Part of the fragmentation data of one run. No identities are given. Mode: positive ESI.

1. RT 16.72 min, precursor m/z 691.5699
strong (>30%): 184.0340 289.2040 349.2050
medium (5-30%): 184.9140 349.6561 365.1580
weak (<5%): 348.3260 631.6510

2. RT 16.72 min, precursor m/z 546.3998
strong (>30%): 104.1220 184.0280 546.4080
medium (5-30%): 86.0750 89.0130 133.1150 291.2640 308.3191 487.3080 528.3541

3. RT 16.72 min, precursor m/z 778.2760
strong (>30%): 142.0860 154.1191
medium (5-30%): 88.0351 154.8690 182.1451 184.0780 200.0551 512.8580 581.2980 637.3220

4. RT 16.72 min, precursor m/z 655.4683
strong (>30%): 582.2441 638.3571
medium (5-30%): 183.9950 313.2240 414.1950 525.1191 526.1530 581.2570
weak (<5%): 123.1130 202.1010

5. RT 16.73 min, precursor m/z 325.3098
strong (>30%): 56.9721 69.0080 81.0950 83.0671 95.0620 109.1401 307.3000
medium (5-30%): 71.0001 111.0231 121.1531

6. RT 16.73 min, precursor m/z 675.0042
strong (>30%): 184.1021 382.7120 508.8370 523.9230 550.8730
medium (5-30%): 185.0200 354.8661 424.8800 466.9530 481.7260

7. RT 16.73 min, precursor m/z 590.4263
strong (>30%): 89.0161 133.1581 184.9760 291.1890 427.3491
medium (5-30%): 165.0271 177.0470 247.1910 299.3630 573.5340

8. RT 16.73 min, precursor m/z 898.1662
strong (>30%): 354.9131 355.8200 475.8030 503.9621 509.9330 520.1020 597.9091 658.0360 682.2501 700.0530

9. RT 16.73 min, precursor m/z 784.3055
strong (>30%): 184.0320 310.2550 311.3080
medium (5-30%): 82.9850 95.0630 102.1370 109.0840 122.9460 306.1850 433.8581

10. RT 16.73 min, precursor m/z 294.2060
strong (>30%): 56.9810 161.0681 203.0831 221.1501
medium (5-30%): 71.0371 101.0760 123.0271 148.9820 150.0270 157.0070

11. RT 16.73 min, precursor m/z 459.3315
strong (>30%): 309.3711 381.3410 459.3280
medium (5-30%): 149.0240 197.0600 221.0820 225.0291 239.1030 298.9410 308.3490

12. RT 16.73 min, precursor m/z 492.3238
strong (>30%): 363.2260 419.2631
medium (5-30%): 59.9950 102.0861 123.0711 146.9250 202.0030 307.0431 474.3151 475.3080

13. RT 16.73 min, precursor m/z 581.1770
strong (>30%): 196.9780 198.0341 411.2061 412.1340 526.2841
medium (5-30%): 123.0791 183.9950 393.1930 394.1130 413.0780

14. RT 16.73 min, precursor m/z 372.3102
strong (>30%): 72.9520 81.0510 91.0360 95.1100 109.0401 246.2301 264.2031 286.9831 338.2690 357.0790

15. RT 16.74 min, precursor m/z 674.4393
strong (>30%): 184.0681
medium (5-30%): 184.9751 486.4341

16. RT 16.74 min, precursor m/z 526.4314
strong (>30%): 89.0500 102.0561 133.1280 177.0360 184.1691 327.1860
medium (5-30%): 100.0950 104.0691 185.0021 473.3930

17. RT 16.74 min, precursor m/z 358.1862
strong (>30%): 98.9771 100.0810 341.1700
medium (5-30%): 54.9560 73.0070 91.0830 177.1260 270.0910 303.0750 317.2900

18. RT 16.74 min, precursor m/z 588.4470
strong (>30%): 88.0670 425.4211
medium (5-30%): 185.1021 213.1570 343.1880 397.3350 413.3540 441.3400 493.4200 553.4330

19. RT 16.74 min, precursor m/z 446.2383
strong (>30%): 91.0741 99.0731 102.0981 297.3181 299.2350 358.9790 360.0060 411.3380
medium (5-30%): 73.0790 203.0990

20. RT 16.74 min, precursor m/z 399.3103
strong (>30%): 56.9590 71.0461 83.0920 101.0530 110.9990 199.0840 247.1951 265.1960 339.3100 381.2801

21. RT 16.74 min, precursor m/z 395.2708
strong (>30%): 339.2770
medium (5-30%): 56.9381 69.0301 83.0740 95.0601 109.0511 195.1010 283.1081 338.8760 377.3090

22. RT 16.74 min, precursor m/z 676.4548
strong (>30%): 184.0690
medium (5-30%): 185.0551 186.0760

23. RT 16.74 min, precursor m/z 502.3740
strong (>30%): 308.3491 382.3800
medium (5-30%): 89.0810 133.1201 159.0161 159.9951 359.2250 361.2750 443.2180 459.2610

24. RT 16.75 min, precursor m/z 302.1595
strong (>30%): 99.0120
medium (5-30%): 54.9400 102.0800 123.1260 202.1160 213.1070
weak (<5%): 56.9910 81.0050 83.0470 85.0770

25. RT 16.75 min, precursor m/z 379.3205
strong (>30%): 81.0251 83.0731 95.0510 97.0360 109.1240 121.1490 232.1060 250.0770 323.2730 361.3630

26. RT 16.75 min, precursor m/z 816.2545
strong (>30%): 302.0911 320.1690
medium (5-30%): 80.9230 95.1220 123.0430 135.0630 184.1960 276.2050 294.2820 295.1940

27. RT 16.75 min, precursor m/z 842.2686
strong (>30%): 207.1250 321.2420 670.0701 842.2690
medium (5-30%): 179.0870 183.9911 459.3441 684.0920 698.2040 712.1761

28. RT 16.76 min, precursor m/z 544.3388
strong (>30%): 104.0790 184.0851 299.1581 397.3500 485.2860
medium (5-30%): 66.9971 85.0030 113.0721 133.1400 526.3110

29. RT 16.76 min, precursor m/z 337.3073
strong (>30%): 57.0461 67.0141 68.9990 81.0120 83.0940 95.1240 97.1151 109.1251 123.1161 263.2520

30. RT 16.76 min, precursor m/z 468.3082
strong (>30%): 327.3210
medium (5-30%): 62.0690 88.0770 89.1260 104.0560 133.1590 142.0200 184.1020 282.9850
weak (<5%): 407.1591

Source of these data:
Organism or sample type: Homo sapiens
Mass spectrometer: Orbitrap Eclipse
Preparation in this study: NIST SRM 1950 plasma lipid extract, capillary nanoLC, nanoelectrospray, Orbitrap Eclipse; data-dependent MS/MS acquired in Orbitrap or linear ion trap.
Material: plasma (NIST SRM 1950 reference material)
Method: MS/MS in quadrupole linear ion trap
Project: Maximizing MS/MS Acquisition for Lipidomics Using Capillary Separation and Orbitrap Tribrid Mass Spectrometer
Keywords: lipidomics, nanoLC, tribrid instrument
MassIVE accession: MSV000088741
